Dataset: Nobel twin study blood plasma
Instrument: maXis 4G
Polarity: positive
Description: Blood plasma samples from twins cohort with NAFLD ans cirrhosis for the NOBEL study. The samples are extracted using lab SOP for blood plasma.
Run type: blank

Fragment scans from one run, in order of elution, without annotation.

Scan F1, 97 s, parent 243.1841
81.0726  9; 84.0808  8; 102.0941  14; 123.1178  37; 139.0049  15;
139.9623  10; 141.9640  12; 155.0324  12; 157.0428  9; 157.9949  11;
161.0203  9; 173.0400  12; 175.0344  15; 178.9872  26; 185.9863  15;
191.0463  14; 192.9999  5; 227.0851  12; 229.9895  11; 243.1867  100

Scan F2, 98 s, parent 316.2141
87.0524  8; 102.0949  5; 123.1193  8; 131.9268  5; 179.0219  12;
180.0838  10; 195.1049  3; 195.1145  6; 213.0696  7; 215.0187  6;
219.1136  9; 228.9996  8; 229.0234  7; 237.0849  7; 248.1838  11;
253.8538  7; 255.1064  9; 258.2449  7; 260.1574  8; 268.9477  10;
270.1140  5; 273.1347  9; 275.0808  5; 280.9775  8; 291.9080  9;
299.2113  7; 307.0934  9; 316.2134  100

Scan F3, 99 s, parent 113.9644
89.9197  8; 90.0018  16; 90.9469  8; 97.0261  6; 97.0639  7;
100.9415  5; 100.9890  6; 113.9639  100

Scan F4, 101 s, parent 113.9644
108.9592  7; 113.9646  100

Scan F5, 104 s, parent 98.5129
78.0011  14; 82.9980  13; 87.0048  100; 96.0105  24; 96.0314  10

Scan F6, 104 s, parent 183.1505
84.9600  14; 87.9514  11; 90.9413  8; 97.9696  53; 99.0034  5;
99.9494  10; 100.9291  8; 106.9422  9; 111.9722  10; 113.9383  8;
113.9643  8; 114.9615  6; 115.9666  6; 116.9705  13; 118.9404  6;
125.9939  6; 130.9607  6; 131.9736  14; 132.9642  8; 141.9601  44;
147.9757  9; 156.1401  10; 159.9698  100; 161.9414  9; 161.9736  8;
165.0895  12; 177.0697  10; 177.9765  8; 179.9601  7; 179.9800  6;
183.1503  10

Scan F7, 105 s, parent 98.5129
87.0050  100; 96.0103  55

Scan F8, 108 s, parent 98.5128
78.0018  36; 87.0018  100; 88.0237  21; 94.0267  17; 95.0078  16;
96.0101  33; 96.0379  16

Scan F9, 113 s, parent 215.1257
84.9591  9; 97.0639  9; 131.9349  15; 132.0604  8; 133.0479  6;
133.9244  10; 145.1008  8; 149.9446  5; 162.1390  7; 184.9957  11;
215.1264  100

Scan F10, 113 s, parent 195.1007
99.0013  54; 111.0479  57; 128.9535  66; 133.9266  57; 134.9430  79;
137.0612  57; 137.1163  23; 144.9624  39; 150.9763  57; 154.9914  56;
161.0800  67; 170.9749  100; 174.0890  85; 178.1259  62

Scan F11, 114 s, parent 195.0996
89.0622  11; 120.9982  8; 126.9482  9; 135.0464  24; 138.0646  13;
138.9890  15; 140.9483  8; 141.0102  20; 143.9738  10; 143.9954  7;
145.0012  12; 150.9176  10; 154.9641  13; 169.1384  19; 177.0314  17;
181.1255  14; 191.9971  11; 195.1011  100

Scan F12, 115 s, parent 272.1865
92.0600  14; 103.0766  12; 115.0778  8; 123.1159  5; 130.9245  11;
131.9987  4; 148.0898  8; 158.1303  6; 186.9950  9; 198.8748  7;
200.9963  6; 210.9972  6; 213.0716  10; 229.0743  7; 253.0628  13;
272.1889  100

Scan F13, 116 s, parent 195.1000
84.9609  13; 89.0573  24; 116.9959  24; 131.9710  10; 135.0406  31;
138.0667  19; 150.0526  30; 155.0773  18; 170.9610  19; 177.1190  19;
179.0331  18; 195.1007  100

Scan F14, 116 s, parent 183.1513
84.9595  9; 88.9258  6; 98.9754  7; 99.9509  7; 106.9474  8;
111.9494  6; 113.9579  15; 114.9665  5; 131.9723  12; 132.9801  5;
141.9584  100; 142.0613  7; 142.9623  17; 148.9801  6; 152.0587  9;
156.1429  38; 159.9727  34; 165.0211  7; 165.1058  7; 177.9807  17;
183.1479  17

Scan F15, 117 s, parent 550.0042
101.0594  11; 115.9618  12; 148.9690  7; 152.1307  8; 152.1980  8;
169.0096  7; 172.9532  9; 176.9749  14; 194.8638  7; 213.0299  12;
227.9205  11; 264.9994  10; 291.0733  8; 294.0356  13; 294.8834  7;
337.1952  8; 339.9424  10; 346.9752  8; 368.8932  15; 384.0540  15;
418.8967  9; 431.0640  10; 457.9532  7; 463.9756  10; 473.1031  14;
479.0576  9; 488.0201  12; 496.4837  7; 498.9846  17; 507.4979  9;
519.0032  17; 523.1044  8; 526.9948  100; 531.5104  13; 538.0042  9;
538.3729  15

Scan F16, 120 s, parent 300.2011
76.0386  3; 81.0649  4; 83.0869  4; 85.0658  5; 126.0478  7;
133.0503  5; 134.9327  5; 143.0987  5; 145.0987  4; 152.0092  6;
159.0684  5; 162.9734  5; 165.1105  4; 173.8565  7; 184.1349  5;
193.1384  53; 194.1399  4; 195.0622  5; 200.0792  4; 201.0461  4;
202.1113  5; 203.0568  3; 208.1410  3; 210.8589  5; 213.0858  3;
227.1359  3; 228.1408  6; 235.0868  5; 239.2456  4; 250.1593  16;
254.1430  4; 257.2483  6; 257.9159  5; 272.1631  8; 298.2115  5;
300.1982  100

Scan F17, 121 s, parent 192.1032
131.9954  7; 133.0627  10; 134.9411  8; 135.0440  14; 144.9606  10;
150.0139  10; 150.0558  11; 150.9405  10; 156.0062  5; 162.9730  8;
164.9879  9; 167.0389  9; 167.9789  8; 175.0712  9; 192.1017  100

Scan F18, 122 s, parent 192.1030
81.0334  8; 85.0762  7; 85.9487  9; 97.9928  8; 99.0040  9;
105.9630  5; 116.0052  12; 131.9298  11; 132.0056  9; 133.0106  8;
135.0420  8; 139.0774  6; 150.0905  19; 157.0858  9; 162.9637  7;
167.9505  5; 167.9988  7; 169.9631  7; 170.9756  10; 178.9425  5;
192.1040  100

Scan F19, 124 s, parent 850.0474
161.0706  5; 162.0674  13; 173.9884  9; 228.9187  9; 233.9795  7;
236.9572  7; 243.0984  5; 245.9443  9; 299.9280  7; 344.9989  7;
370.8524  10; 444.9632  8; 451.9523  5; 481.1463  6; 482.8479  7;
483.1205  6; 515.9742  7; 552.0234  7; 564.9927  7; 580.2585  8;
583.7454  5; 583.9573  6; 618.7565  8; 619.2319  8; 620.0504  7;
658.2328  8; 675.9811  8; 695.9775  7; 699.6843  5; 700.4106  7;
719.9753  7; 778.7171  9; 807.8867  7; 807.9988  100; 808.9953  11;
850.0381  29

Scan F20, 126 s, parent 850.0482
123.0434  6; 174.9641  5; 198.9964  5; 199.9112  8; 210.9185  6;
222.0110  6; 223.0077  8; 232.9160  8; 233.1088  6; 245.0132  5;
248.9251  5; 293.9702  5; 377.0022  6; 390.7038  6; 403.2174  5;
429.9696  4; 451.9538  4; 505.0269  7; 541.0323  7; 563.3656  5;
580.6956  5; 583.9777  9; 644.8908  5; 655.9838  5; 675.9946  5;
690.8378  6; 734.7612  4; 736.9443  5; 743.7692  5; 746.7512  6;
758.7840  5; 808.0036  100; 808.9987  12; 811.0123  5; 846.7341  5;
850.0453  18

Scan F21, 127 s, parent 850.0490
115.0956  11; 141.0742  11; 166.0197  15; 210.1068  10; 216.9553  31;
227.9238  9; 236.9573  19; 245.9354  21; 321.0283  12; 323.0583  13;
371.9639  11; 386.8827  8; 407.7760  11; 456.8001  15; 470.9430  10;
481.9867  14; 492.9012  13; 507.9134  13; 530.9819  15; 560.9711  10;
572.9965  11; 583.9588  9; 611.3224  10; 621.3916  12; 623.3564  12;
655.9633  9; 670.2161  16; 676.9949  10; 696.0081  9; 725.7941  12;
786.8748  11; 792.0485  11; 807.9991  100; 808.9938  28; 810.0325  13;
850.0459  36

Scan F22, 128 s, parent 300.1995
99.1065  7; 102.0931  11; 109.0641  5; 123.1166  11; 124.1218  8;
127.1094  4; 131.0054  5; 139.0539  6; 145.0500  7; 153.1359  5;
185.0563  5; 185.1172  5; 193.1388  52; 195.9099  3; 202.1095  14;
203.1071  6; 216.1208  10; 240.0300  5; 241.1157  5; 247.1287  5;
253.8483  4; 258.2469  5; 259.0082  5; 262.0359  6; 277.1000  7;
298.2027  8; 300.1992  100

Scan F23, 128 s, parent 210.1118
106.9916  6; 123.0248  5; 123.1166  3; 125.0082  6; 125.0828  5;
126.9997  6; 145.1023  8; 151.0230  4; 151.0787  5; 167.0290  4;
179.0636  6; 186.1163  7; 192.1019  7; 194.1082  5; 199.0662  4;
210.1123  100

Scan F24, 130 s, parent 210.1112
78.9958  20; 99.0081  13; 112.9627  17; 125.0071  14; 127.0004  28;
132.9960  17; 136.0490  12; 145.0106  21; 163.0864  13; 165.0563  21;
167.0318  16; 182.9381  17; 191.0008  15; 191.0688  16; 193.1230  15;
194.1346  14; 196.9924  7; 197.1274  6; 197.9965  24; 200.9288  13;
208.1388  18; 210.1121  100

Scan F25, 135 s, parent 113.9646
85.1026  7; 100.9454  5; 113.9634  100

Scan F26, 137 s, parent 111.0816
77.9991  17; 87.0041  76; 90.0099  17; 96.0096  63; 97.0096  17;
99.0144  34; 106.0168  15; 111.0820  100

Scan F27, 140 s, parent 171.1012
83.0872  15; 84.9597  17; 93.0684  14; 94.0750  12; 95.0545  17;
111.0411  10; 111.0818  47; 113.0212  5; 116.9722  19; 125.0926  10;
125.9875  15; 126.0904  11; 128.9863  16; 130.0073  14; 131.9314  17;
132.0002  14; 149.9438  8; 153.0887  16; 155.1072  16; 171.1041  100

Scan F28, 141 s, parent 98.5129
78.0006  40; 82.0529  15; 87.0062  100; 96.0146  48; 96.0358  40

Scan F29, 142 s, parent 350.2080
95.0879  11; 115.0410  12; 123.1165  13; 124.1253  7; 131.0022  18;
143.0938  10; 156.0862  8; 161.0161  17; 169.0273  9; 197.0967  9;
202.1042  10; 216.1280  21; 217.0159  7; 223.0979  11; 229.1019  4;
243.0151  8; 243.1456  28; 244.9940  11; 256.1525  10; 263.1594  8;
274.8784  7; 285.1998  8; 288.2248  4; 288.9749  9; 289.0346  8;
289.7203  8; 299.1449  8; 301.0075  11; 307.1389  9; 311.1662  11;
325.2250  12; 329.1966  10; 348.2253  9; 350.2088  100

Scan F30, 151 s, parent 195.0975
77.0431  26; 80.9482  20; 80.9936  37; 81.0696  27; 83.0255  18;
109.0690  22; 109.9597  22; 135.0438  100; 135.0859  40; 138.0641  36;
145.0273  45; 154.1271  30; 170.9480  35; 170.9832  33; 172.9787  26;
173.0266  17; 173.0903  37; 174.0496  12; 174.1208  19; 179.1376  29;
191.0116  33; 195.1005  81

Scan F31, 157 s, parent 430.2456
81.0673  34; 113.9746  6; 115.0404  13; 121.1042  15; 124.1227  13;
145.0684  12; 159.0708  51; 170.9983  10; 181.0972  11; 183.0344  16;
208.9122  13; 216.1223  52; 216.9375  11; 217.1312  40; 218.1468  15;
221.2369  12; 229.0282  14; 243.1431  12; 258.2502  9; 265.0072  15;
270.0372  18; 293.9609  8; 295.0422  20; 313.0040  12; 313.0991  21;
316.9920  9; 330.1102  17; 341.9958  11; 363.2683  16; 368.3950  11;
369.8078  12; 376.0023  14; 386.8554  11; 387.3457  14; 409.9097  13;
430.2401  100

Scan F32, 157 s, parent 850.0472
162.9683  8; 175.9879  8; 227.9343  7; 228.9044  8; 230.9321  12;
231.9153  7; 232.9214  10; 242.0633  10; 247.9298  9; 251.1639  7;
258.9359  7; 259.9437  11; 262.9561  9; 277.9258  9; 295.0006  7;
358.9555  7; 365.8707  7; 388.9981  8; 391.9469  8; 418.8072  10;
458.9544  8; 530.9371  8; 538.8356  7; 542.9818  8; 557.2051  8;
645.2465  7; 658.9568  8; 675.9826  9; 676.0273  8; 676.4528  11;
697.0983  7; 715.9412  9; 807.9967  100; 808.9559  12; 809.0015  12;
850.0370  18

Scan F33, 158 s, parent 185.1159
81.0738  7; 84.9593  8; 85.9650  6; 98.9633  5; 105.9437  7;
107.0549  5; 109.0629  8; 115.9599  4; 123.0788  12; 125.9642  5;
125.9848  7; 127.0745  6; 127.0988  9; 134.0102  5; 139.1215  11;
141.0897  8; 141.9655  7; 142.9597  5; 143.0106  11; 143.9977  6;
145.0939  6; 149.8215  7; 149.9839  7; 157.1432  5; 157.9822  7;
160.9805  5; 161.9748  9; 162.0134  10; 166.0938  4; 181.1297  5;
185.1179  100

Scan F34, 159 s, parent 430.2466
84.0793  8; 105.0342  8; 135.0020  10; 159.0597  11; 185.1222  12;
200.9223  9; 214.1527  9; 216.1295  26; 239.1329  15; 243.1441  10;
255.0043  14; 257.0422  16; 265.0561  7; 266.0811  10; 266.1117  6;
273.2200  4; 278.9566  4; 283.0934  6; 317.8259  14; 328.9648  14;
332.8525  13; 335.2079  7; 341.1300  5; 351.2010  17; 358.4037  9;
358.7870  8; 359.7538  6; 360.8398  3; 413.0464  10; 430.2414  100

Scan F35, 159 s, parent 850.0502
155.9833  8; 173.0818  7; 185.1172  5; 196.1391  8; 214.9187  8;
227.9272  10; 232.8975  8; 319.7527  12; 319.9355  5; 334.9747  8;
363.4453  10; 388.9287  6; 395.0255  9; 408.8928  11; 412.7564  8;
420.8792  6; 431.9766  8; 454.9647  8; 470.9029  6; 535.8399  6;
564.6812  8; 579.0113  7; 584.9760  5; 592.8880  6; 605.5354  14;
617.1628  6; 628.8287  8; 629.7602  8; 633.9251  5; 758.7704  9;
758.8356  8; 807.9067  7; 807.9987  100; 808.9951  9; 809.9861  6;
823.7692  6

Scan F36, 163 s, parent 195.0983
96.9923  46; 109.0625  24; 110.0698  28; 125.0028  35; 135.0451  67;
137.9684  41; 138.0684  30; 146.9924  32; 149.9522  35; 152.0267  32;
190.9922  31; 195.0963  100

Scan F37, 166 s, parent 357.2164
85.0851  12; 101.0637  6; 115.0375  8; 123.1156  15; 124.1266  5;
143.0959  25; 149.0181  5; 156.0815  5; 156.8898  5; 158.9298  11;
159.0691  10; 160.0071  6; 162.0729  6; 177.1136  6; 184.1376  6;
197.0214  7; 202.0871  5; 216.1233  35; 217.1282  11; 229.0714  6;
229.9522  6; 242.1364  5; 245.0502  6; 250.1555  90; 253.0737  5;
260.9153  6; 268.9354  6; 294.9704  8; 299.8583  5; 315.1453  5;
322.9691  7; 328.1011  6; 331.1918  5; 353.0019  5; 355.2247  7;
357.2144  100

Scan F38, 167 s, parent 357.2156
81.0701  15; 84.0818  9; 115.0409  11; 123.1196  18; 133.0539  10;
143.0957  12; 159.0641  18; 178.1695  6; 184.0363  5; 184.1343  8;
195.0313  6; 202.1101  30; 203.1146  8; 215.0670  8; 216.1267  52;
217.1262  8; 219.1342  8; 227.1279  6; 238.9547  7; 250.1569  100;
251.1627  18; 263.1299  10; 263.1650  6; 276.9323  7; 276.9798  6;
291.0247  5; 291.6993  9; 298.2547  7; 299.1560  9; 300.9930  6;
325.2171  7; 342.3593  7; 350.8630  6; 355.1825  10; 355.2672  6;
357.2148  96

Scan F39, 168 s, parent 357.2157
90.9781  9; 123.1186  21; 139.0451  5; 141.0230  7; 143.0996  19;
159.0559  6; 165.9924  7; 176.0859  6; 179.0739  5; 182.0140  7;
189.0790  5; 191.0551  6; 202.1070  7; 216.1247  19; 227.1155  5;
250.1182  7; 250.1533  34; 253.0512  6; 255.0009  7; 263.1645  7;
273.9384  10; 279.0675  6; 291.1942  16; 299.0778  7; 299.2948  6;
309.0741  6; 311.0062  6; 313.2107  9; 313.9403  7; 314.1970  8;
319.0151  5; 320.1945  8; 324.2207  12; 332.1451  8; 338.9082  8;
357.2173  100

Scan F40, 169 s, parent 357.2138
86.0603  14; 95.0747  8; 115.0438  16; 123.0413  9; 123.1195  10;
129.0563  13; 159.0630  10; 161.0286  12; 162.8337  13; 183.1059  14;
195.1051  9; 203.1121  8; 204.1179  11; 204.9593  8; 241.0231  12;
250.0827  11; 250.1577  46; 251.1573  18; 263.1876  14; 267.0771  9;
267.1655  6; 269.9818  18; 272.1291  12; 276.8510  12; 277.2097  9;
286.9445  7; 316.8412  12; 324.2169  11; 329.1698  10; 330.9531  10;
331.0452  10; 331.2113  14; 332.7839  10; 333.8965  7; 355.2828  12;
357.2156  100
